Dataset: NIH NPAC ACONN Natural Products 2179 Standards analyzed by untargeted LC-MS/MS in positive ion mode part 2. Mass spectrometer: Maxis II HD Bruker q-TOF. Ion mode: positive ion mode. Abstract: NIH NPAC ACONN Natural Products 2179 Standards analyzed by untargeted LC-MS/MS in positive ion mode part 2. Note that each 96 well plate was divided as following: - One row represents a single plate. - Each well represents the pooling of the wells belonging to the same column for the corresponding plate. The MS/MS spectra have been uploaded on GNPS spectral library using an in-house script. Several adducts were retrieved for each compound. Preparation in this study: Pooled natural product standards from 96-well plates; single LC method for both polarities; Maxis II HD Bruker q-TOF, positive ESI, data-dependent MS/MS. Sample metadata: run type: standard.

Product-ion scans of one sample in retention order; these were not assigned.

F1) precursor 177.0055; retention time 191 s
76.9982 [75]
77.9871 [43]
78.9863 [41]
86.0033 [307]
86.9936 [137]
87.9980 [95]
91.0548 [27]
95.0091 [999]
96.0051 [271]
97.0024 [90]
98.9957 [11]
99.9879 [11]
100.0003 [17]
103.9800 [11]
104.0139 [407]
105.0113 [84]
106.0100 [27]
107.0019 [34]
108.9955 [63]
116.0054 [144]
117.0041 [128]
118.0009 [41]
118.9956 [20]
125.0105 [51]
126.0087 [67]
136.9621 [11]
138.0012 [27]
142.9769 [19]
146.0083 [60]
147.0058 [94]

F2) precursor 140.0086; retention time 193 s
78.9957 [189]
79.0223 [200]
80.9899 [60]
88.9897 [50]
97.0081 [503]
99.0042 [999]
105.9676 [124]
106.9790 [96]
107.9588 [64]
110.0061 [196]
118.9945 [82]
120.9799 [67]
122.9670 [190]
123.9934 [74]
124.9661 [394]
124.9985 [80]
125.9723 [233]

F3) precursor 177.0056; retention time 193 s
76.9932 [23]
77.9925 [43]
78.9942 [21]
86.0029 [334]
86.9964 [149]
87.9969 [32]
91.0553 [37]
94.9811 [15]
95.0087 [999]
96.0063 [353]
97.0037 [94]
97.0484 [15]
99.9971 [15]
102.9535 [14]
104.0144 [591]
105.0119 [146]
107.0011 [43]
107.0205 [21]
107.9970 [50]
108.9950 [54]
109.9852 [19]
116.0060 [306]
117.0036 [175]
118.0005 [128]
118.9997 [17]
119.9892 [19]
125.0108 [89]
126.0091 [76]
127.0088 [33]
146.0080 [62]
147.0063 [71]
159.0092 [21]

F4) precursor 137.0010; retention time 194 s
71.0071 [30]
74.0107 [40]
76.9956 [86]
77.9864 [371]
86.0022 [131]
86.0200 [24]
86.9935 [643]
87.0918 [18]
87.9264 [49]
87.9951 [85]
91.9860 [25]
94.8889 [16]
94.9687 [47]
95.0090 [999]
95.0991 [25]
95.9976 [789]
97.0041 [137]
99.0053 [35]
101.9958 [42]
103.9167 [17]
103.9573 [24]
104.0135 [566]
105.0041 [97]
116.0059 [230]
118.9443 [32]
118.9959 [43]
120.9626 [75]

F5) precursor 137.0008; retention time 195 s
75.0140 [43]
77.0002 [88]
77.0372 [34]
77.9861 [301]
86.0036 [310]
86.0547 [31]
86.9928 [737]
87.1116 [31]
87.9982 [27]
89.9982 [30]
90.1084 [21]
94.9813 [21]
95.0089 [999]
95.9985 [903]
97.0035 [128]
102.9439 [13]
104.0144 [443]
105.0059 [41]
108.0098 [15]
116.0067 [97]
116.9924 [45]
118.9427 [21]
119.9341 [30]
125.0117 [232]

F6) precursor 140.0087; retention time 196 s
76.9636 [142]
78.9960 [489]
80.0222 [170]
88.9650 [114]
88.9897 [171]
92.9751 [113]
97.0031 [265]
99.0027 [999]
102.9963 [144]
104.9905 [151]
106.9560 [92]
110.0109 [326]
110.9338 [91]
117.0130 [219]
122.9733 [160]
123.9936 [82]
124.9646 [86]
125.9733 [110]
126.1388 [102]

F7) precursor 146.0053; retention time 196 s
70.9526 [144]
71.9288 [127]
72.9370 [134]
78.0141 [199]
86.0041 [714]
86.9931 [167]
87.0042 [216]
88.0030 [145]
88.9128 [133]
88.9656 [192]
89.9154 [145]
90.9103 [158]
90.9491 [999]
95.0113 [881]
95.9667 [149]
96.0003 [732]
97.0075 [187]
103.9908 [134]
104.0136 [714]
108.9604 [299]
116.0081 [147]
116.9078 [397]
117.8380 [95]
117.9689 [173]
118.9228 [166]
118.9690 [170]
125.0141 [221]
134.9224 [476]
136.9582 [104]
142.9483 [157]

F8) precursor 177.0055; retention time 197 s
76.9568 [16]
76.9989 [128]
77.9892 [15]
79.0205 [38]
80.0238 [16]
86.0029 [262]
86.9992 [82]
87.9975 [88]
95.0091 [999]
96.0065 [306]
97.0029 [116]
97.9961 [14]
99.9886 [23]
104.0146 [502]
105.0133 [162]
107.0014 [26]
107.9984 [26]
108.9969 [95]
109.9879 [15]
116.0051 [159]
117.0038 [180]
118.0001 [78]
125.0112 [103]
126.0084 [66]
126.9955 [19]
146.0074 [24]
147.0043 [114]
159.0064 [13]

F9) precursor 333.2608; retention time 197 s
81.0702 [999]
86.8794 [138]
93.0689 [143]
95.0791 [210]
101.9486 [346]
107.0885 [351]
109.1018 [395]
133.1015 [268]
135.1162 [109]
136.9552 [186]
140.9971 [114]
150.9486 [130]
153.0555 [134]
155.0814 [153]
155.1088 [118]
155.9884 [263]
160.9500 [236]
161.8880 [188]
163.8835 [118]
165.1324 [133]
166.1701 [241]
168.9639 [172]
169.1246 [226]
176.9130 [399]
187.1460 [119]
189.1341 [168]
194.9197 [543]
194.9630 [129]
199.8885 [115]
203.1407 [115]
212.9333 [157]
215.9787 [140]
228.1857 [114]
235.1351 [190]
279.2339 [576]
299.2484 [263]

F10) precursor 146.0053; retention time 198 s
70.9582 [284]
72.9343 [299]
77.0494 [244]
77.9868 [197]
86.0038 [680]
86.9938 [647]
87.0150 [195]
87.0575 [172]
87.9049 [130]
88.9692 [519]
90.9486 [790]
95.9920 [573]
97.0014 [465]
98.9648 [267]
104.0150 [999]
105.0025 [267]
106.9891 [268]
108.9592 [676]
116.0001 [184]
117.9113 [172]
118.9100 [241]
126.9685 [180]
134.9180 [785]
135.9172 [239]
136.9173 [284]
136.9408 [296]

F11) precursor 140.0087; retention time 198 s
80.9740 [549]
80.9919 [228]
88.9904 [856]
90.8909 [736]
97.0048 [999]
99.0037 [800]
106.9490 [263]
109.9809 [389]
110.9854 [310]
118.9947 [348]
124.9667 [639]
124.9850 [374]
126.9775 [245]

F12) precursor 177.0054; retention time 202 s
74.9762 [23]
76.9986 [83]
77.9881 [21]
85.8900 [17]
86.0027 [247]
86.9945 [183]
87.9270 [16]
87.9978 [69]
88.9994 [13]
91.0528 [25]
95.0091 [999]
95.1089 [15]
96.0060 [362]
97.0050 [108]
104.0142 [525]
104.0580 [12]
105.0118 [178]
107.0006 [33]
107.9969 [29]
108.9955 [56]
109.9890 [26]
111.9878 [13]
116.0049 [155]
117.0018 [71]
117.9989 [125]
118.9460 [19]
119.9908 [14]
125.0119 [73]
126.0113 [36]
127.0089 [10]
136.9699 [13]
140.9511 [11]
146.0072 [33]
147.0044 [96]

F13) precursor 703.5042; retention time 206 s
121.1010 [11]
149.0985 [11]
156.0678 [12]
171.1193 [11]
305.2484 [10]
327.2304 [18]
328.2280 [17]
345.2389 [185]
346.2465 [43]
347.2693 [10]
353.2349 [14]
356.2032 [12]
361.2388 [43]
362.2348 [17]
363.2516 [999]
363.3231 [12]
364.2137 [11]
364.2579 [159]
381.2594 [19]
391.1821 [12]
393.1802 [11]
397.2327 [23]
409.1892 [12]

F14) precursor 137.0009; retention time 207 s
70.9574 [21]
76.9362 [18]
77.9880 [173]
78.9917 [32]
79.0217 [27]
86.0036 [124]
86.9927 [729]
87.9885 [25]
94.9387 [27]
95.0092 [999]
95.9994 [917]
97.0056 [53]
97.9972 [41]
99.0045 [27]
102.9526 [22]
104.0149 [568]
104.0430 [27]
105.0049 [59]
106.9982 [93]
107.9911 [28]
108.0093 [69]
116.0051 [100]
116.9959 [39]
125.0092 [86]

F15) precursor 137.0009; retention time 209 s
69.9861 [31]
71.0787 [59]
74.0108 [33]
76.9909 [25]
77.0994 [36]
77.9866 [231]
78.0263 [55]
78.1065 [50]
79.0214 [21]
80.0117 [30]
80.0366 [27]
86.0034 [566]
86.9914 [630]
95.0097 [999]
95.9981 [733]
97.0036 [149]
99.0060 [68]
101.0051 [21]
102.9534 [24]
104.0143 [744]
104.1174 [22]
111.0006 [33]
116.0082 [129]
118.9477 [50]
121.9814 [23]
125.0120 [35]

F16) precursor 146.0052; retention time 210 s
71.9600 [64]
84.9492 [155]
86.0040 [638]
86.9928 [169]
87.9891 [162]
89.9013 [158]
89.9983 [135]
90.9483 [142]
95.0088 [999]
95.9992 [432]
98.9825 [122]
99.0066 [147]
100.0009 [99]
104.0130 [655]
116.0005 [47]
116.8961 [120]
116.9112 [222]
117.9707 [146]
119.0461 [170]
121.9105 [82]
124.9853 [148]
125.0107 [126]
133.9474 [99]
134.9218 [208]
135.9125 [216]
136.9152 [155]

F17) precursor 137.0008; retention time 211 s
73.9792 [37]
76.9971 [72]
77.9728 [42]
77.9878 [147]
78.9892 [59]
86.0031 [162]
86.9919 [799]
87.9973 [38]
88.0775 [31]
90.0005 [60]
92.9056 [14]
94.0221 [32]
95.0095 [999]
95.9992 [331]
96.9785 [46]
98.9430 [18]
98.9998 [45]
100.9380 [25]
101.0087 [31]
102.9537 [23]
104.0144 [243]
104.1379 [30]
104.8716 [70]
105.0020 [103]
107.0030 [45]
108.0132 [50]
109.9892 [32]
116.0057 [232]
116.9870 [43]
119.9196 [31]
120.9632 [22]
125.0094 [42]

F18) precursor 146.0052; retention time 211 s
73.9353 [230]
77.9881 [200]
86.0029 [199]
86.9923 [442]
87.9430 [131]
90.9483 [999]
91.1262 [242]
95.0091 [339]
95.9983 [618]
97.0008 [224]
103.9979 [124]
104.0152 [792]
105.9234 [218]
106.9213 [117]
108.0087 [208]
113.0197 [196]
116.9081 [302]
116.9761 [266]
117.8890 [128]
118.9227 [198]
120.9324 [171]
131.9068 [174]
134.9197 [309]
135.9206 [174]

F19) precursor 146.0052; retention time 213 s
70.9589 [420]
71.9298 [279]
86.0003 [413]
86.9934 [186]
90.0724 [97]
90.9479 [999]
91.9485 [204]
91.9803 [110]
95.0071 [270]
95.9990 [241]
104.0127 [83]
104.9225 [93]
107.1393 [171]
107.9121 [78]
108.9595 [453]
109.9557 [116]
117.0110 [127]
117.9088 [65]
118.9036 [100]
118.9233 [133]
122.9633 [98]
125.0173 [120]
134.9177 [440]

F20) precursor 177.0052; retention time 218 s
76.9984 [56]
86.0028 [384]
86.9937 [184]
87.9985 [68]
91.0541 [33]
91.9741 [20]
95.0080 [999]
96.0047 [312]
97.0019 [82]
97.9981 [23]
103.9501 [24]
104.0136 [437]
104.0505 [21]
105.0115 [152]
106.0091 [59]
107.0912 [25]
108.9927 [17]
116.0058 [275]
117.0033 [212]
117.9992 [99]
119.0475 [20]
119.9974 [25]
121.9522 [19]
125.0123 [69]
126.0079 [48]
130.0071 [17]
131.0194 [22]
140.9495 [19]
146.0098 [41]
148.0123 [18]

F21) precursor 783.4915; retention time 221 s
109.1044 [14]
137.0566 [23]
151.0744 [15]
303.2304 [27]
325.2138 [104]
326.2176 [12]
341.1611 [11]
343.2231 [37]
401.2459 [10]
402.2361 [22]
403.2466 [999]
404.2502 [247]
405.2594 [33]

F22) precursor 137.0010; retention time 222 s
76.9958 [81]
77.9886 [314]
78.9845 [41]
86.0020 [175]
86.9929 [619]
87.9269 [38]
87.9973 [40]
88.0945 [27]
91.1222 [44]
95.0082 [999]
95.9992 [651]
97.0043 [50]
104.0136 [604]
104.9958 [63]
106.9963 [16]
107.9984 [36]
116.0063 [80]
125.0064 [28]
134.9801 [36]

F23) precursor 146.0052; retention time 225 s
70.9599 [257]
77.9876 [976]
86.0293 [105]
86.9924 [350]
88.9669 [497]
90.9506 [192]
95.0065 [646]
95.9637 [122]
95.9955 [703]
99.0066 [277]
100.9407 [225]
104.0140 [999]
105.0408 [139]
107.9877 [161]
108.9586 [105]
115.9766 [150]
116.0060 [341]
116.9101 [144]
116.9937 [219]
118.9172 [102]
125.0125 [155]
130.9503 [163]
131.0891 [139]
134.9229 [238]

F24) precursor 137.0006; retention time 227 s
76.9945 [46]
77.9841 [200]
86.0050 [92]
86.0699 [51]
86.9758 [55]
86.9925 [385]
87.0651 [49]
90.8977 [51]
95.0087 [999]
95.0501 [56]
95.9987 [967]
97.0001 [73]
102.9521 [40]
104.0136 [379]
107.9895 [77]
109.0064 [40]
116.0035 [59]
120.0037 [61]
134.9771 [32]

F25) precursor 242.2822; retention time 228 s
81.0259 [24]
84.9595 [43]
117.0669 [17]
140.0051 [19]
150.9369 [14]
165.1281 [20]
166.9740 [16]
181.9935 [23]
182.9845 [11]
184.1316 [23]
197.0987 [18]
198.9969 [17]
242.2851 [999]

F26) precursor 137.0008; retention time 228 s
76.9973 [138]
77.9867 [242]
86.0040 [407]
86.9931 [999]
93.8764 [29]
95.0083 [818]
95.9982 [502]
97.1353 [49]
102.9672 [32]
104.0146 [377]
104.0958 [30]
109.9879 [55]
115.9804 [46]
116.0047 [85]
116.9658 [25]
118.9885 [43]
120.9639 [23]
124.9580 [44]
125.0130 [141]

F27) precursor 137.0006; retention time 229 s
76.9996 [41]
77.9868 [235]
85.9994 [250]
86.9921 [896]
87.9274 [44]
88.9369 [25]
95.0083 [994]
95.9978 [999]
98.1050 [34]
102.9512 [32]
104.0134 [628]
113.0173 [55]
116.0100 [77]
118.9510 [70]
125.0124 [258]

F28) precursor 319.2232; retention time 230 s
81.0685 [410]
84.9592 [999]
85.0636 [155]
111.9861 [139]
114.9754 [150]
116.9884 [177]
119.0883 [208]
120.0859 [192]
121.1004 [175]
123.1160 [157]
135.1196 [242]
146.1085 [150]
147.0843 [389]
147.1188 [368]
149.1329 [185]
159.1178 [290]
162.9741 [566]
175.0319 [138]
175.1492 [155]
177.1214 [180]
179.1465 [190]
180.9834 [688]
181.9968 [205]
190.1639 [218]
198.9983 [593]
200.0102 [209]
203.1427 [253]
207.0469 [140]
242.2815 [214]
250.1684 [180]
256.1774 [161]
257.1891 [194]
259.2072 [312]
275.2901 [150]
291.2373 [169]
301.0749 [208]

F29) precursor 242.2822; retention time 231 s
83.0469 [93]
84.9586 [323]
108.0171 [119]
109.0979 [98]
115.0535 [55]
121.9955 [109]
129.0077 [49]
140.0052 [317]
148.9878 [84]
152.9885 [100]
163.0926 [139]
166.9946 [67]
169.0883 [175]
173.0911 [112]
180.9841 [84]
181.9832 [129]
184.9818 [136]
200.0045 [264]
217.0758 [95]
242.2828 [999]

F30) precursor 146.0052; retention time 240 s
76.9976 [163]
86.0030 [319]
90.9479 [143]
91.9513 [243]
95.0080 [720]
96.0007 [440]
104.0144 [999]
107.9896 [187]
108.9759 [148]
116.9105 [135]
117.9105 [121]
134.9225 [148]
136.9170 [214]

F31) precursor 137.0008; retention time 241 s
77.9875 [433]
86.0031 [191]
86.9753 [84]
86.9937 [146]
88.9710 [33]
89.0976 [90]
93.9063 [77]
95.0098 [999]
95.0327 [75]
95.0868 [85]
95.9972 [540]
96.9864 [83]
97.0099 [132]
102.9527 [76]
104.0131 [409]
104.0732 [63]
107.0516 [67]
107.9897 [62]
108.0112 [76]
116.0044 [498]

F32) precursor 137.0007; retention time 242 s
77.9861 [283]
86.0028 [183]
86.9400 [42]
86.9921 [437]
87.0522 [34]
89.9981 [49]
90.9734 [21]
94.9761 [31]
95.0078 [631]
95.9757 [50]
95.9980 [999]
98.9845 [64]
104.0167 [55]
116.0070 [138]
117.9985 [65]
118.9479 [79]

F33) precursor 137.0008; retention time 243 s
72.9918 [49]
76.9960 [103]
77.9850 [43]
79.0219 [160]
79.9784 [43]
85.9374 [108]
85.9759 [66]
86.0021 [350]
86.9537 [38]
86.9893 [498]
87.0197 [60]
87.9282 [39]
87.9959 [103]
92.9876 [73]
95.0078 [999]
95.0408 [59]
95.9973 [848]
97.0008 [71]
99.0042 [68]
100.0182 [61]
104.0135 [997]
107.9899 [68]
116.0014 [122]
118.9456 [32]
125.0106 [195]

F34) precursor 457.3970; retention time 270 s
72.0853 [17]
81.0549 [16]
84.0806 [23]
85.0311 [15]
85.0762 [15]
85.0990 [43]
86.0607 [27]
110.0602 [46]
116.0707 [27]
123.1189 [41]
128.0714 [112]
128.0923 [15]
129.0715 [17]
145.0998 [46]
146.0809 [86]
147.1165 [17]
171.0128 [28]
185.8931 [17]
226.2200 [36]
228.1907 [18]
240.1948 [85]
240.2323 [999]
241.2353 [209]
258.2063 [39]
268.2421 [16]
269.1263 [18]
275.2343 [18]
309.2502 [30]
327.2671 [19]
344.2727 [12]
345.0527 [12]
345.1374 [15]
345.2718 [139]
346.2737 [18]
441.0557 [13]
457.4011 [570]

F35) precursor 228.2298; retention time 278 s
70.0630 [143]
81.0703 [64]
83.0879 [62]
84.0797 [57]
97.1009 [72]
108.9588 [56]
110.9598 [45]
119.9689 [48]
137.9890 [65]
158.1540 [50]
162.9558 [44]
211.2274 [46]
228.2309 [999]

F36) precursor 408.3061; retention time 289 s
90.1096 [133]
94.0257 [115]
113.0716 [92]
114.0658 [92]
117.9779 [82]
118.9468 [70]
122.0564 [120]
126.0533 [102]
136.0720 [281]
137.0785 [142]
141.0890 [160]
144.0572 [124]
150.0898 [128]
162.0038 [104]
164.1066 [136]
165.0191 [78]
177.0912 [96]
178.1204 [230]
181.9647 [80]
191.0211 [96]
192.1375 [74]
206.1554 [218]
217.8457 [161]
220.0753 [63]
220.1736 [365]
221.1792 [394]
248.1573 [126]
250.1769 [999]
266.1665 [174]
284.2681 [54]
326.1322 [87]

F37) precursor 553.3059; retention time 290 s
79.0195 [124]
91.0521 [40]
102.8657 [19]
147.1180 [46]
153.0679 [17]
175.0177 [28]
182.0555 [18]
195.8743 [22]
223.0658 [65]
225.0414 [85]
251.0464 [999]
252.0505 [50]
269.0522 [29]
283.0341 [50]
299.0538 [67]
300.0646 [42]
301.0667 [21]
307.1088 [503]
308.0741 [24]
308.1110 [114]
319.8229 [17]
322.9676 [17]
355.0671 [42]
363.1720 [849]
363.2571 [21]
364.1729 [103]
381.1765 [34]
419.2350 [642]
420.2387 [177]
436.0463 [19]
475.1992 [33]
475.2339 [48]
475.2980 [294]
476.2933 [36]
493.7186 [22]
494.5694 [30]

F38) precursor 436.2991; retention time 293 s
79.0182 [56]
113.0609 [44]
128.9867 [51]
137.9212 [63]
140.0291 [111]
140.9497 [107]
146.0709 [67]
146.9866 [73]
147.9255 [54]
149.1309 [52]
152.9531 [26]
153.9238 [47]
158.9760 [39]
177.0052 [36]
181.0524 [51]
185.8601 [33]
185.9438 [48]
191.0361 [28]
205.8974 [40]
207.1366 [116]
210.9342 [55]
226.8670 [64]
252.1571 [999]
253.1626 [53]
261.0859 [24]
280.8802 [57]
298.8870 [253]
305.2343 [27]
324.1873 [53]
354.7500 [34]
358.3630 [90]
394.1416 [88]
396.8019 [40]
432.5014 [44]
432.7431 [38]

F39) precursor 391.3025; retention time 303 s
71.0345 [6]
75.0284 [14]
79.0211 [108]
80.0221 [11]
80.9988 [7]
89.0405 [8]
97.0177 [6]
97.0317 [8]
99.0110 [6]
99.0658 [15]
109.0098 [5]
134.0599 [9]
135.0773 [7]
136.0743 [9]
145.1028 [15]
149.0249 [6]
149.0593 [5]
155.1240 [8]
226.9713 [9]
258.1602 [7]
267.8943 [6]
294.2927 [12]
350.8459 [6]
388.2920 [12]
388.3618 [5]
391.3059 [999]

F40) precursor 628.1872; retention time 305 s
73.0461 [273]
91.0578 [237]
92.0562 [44]
149.0459 [95]
167.0553 [225]
168.0556 [51]
207.0290 [62]
223.0640 [397]
224.0633 [92]
225.0428 [975]
226.0423 [118]
227.0201 [109]
266.9966 [76]
268.9749 [65]
281.0479 [104]
283.0256 [173]
285.0090 [645]
286.0122 [172]
287.0083 [57]
297.0829 [118]
299.0629 [999]
300.0593 [130]
301.0553 [46]
303.0201 [82]
355.0696 [834]
356.0716 [210]
357.0640 [82]
359.0279 [183]
360.0352 [42]
371.1006 [564]
372.1038 [105]
373.0855 [85]
429.0865 [147]
430.0950 [37]
445.1176 [122]
446.1270 [54]
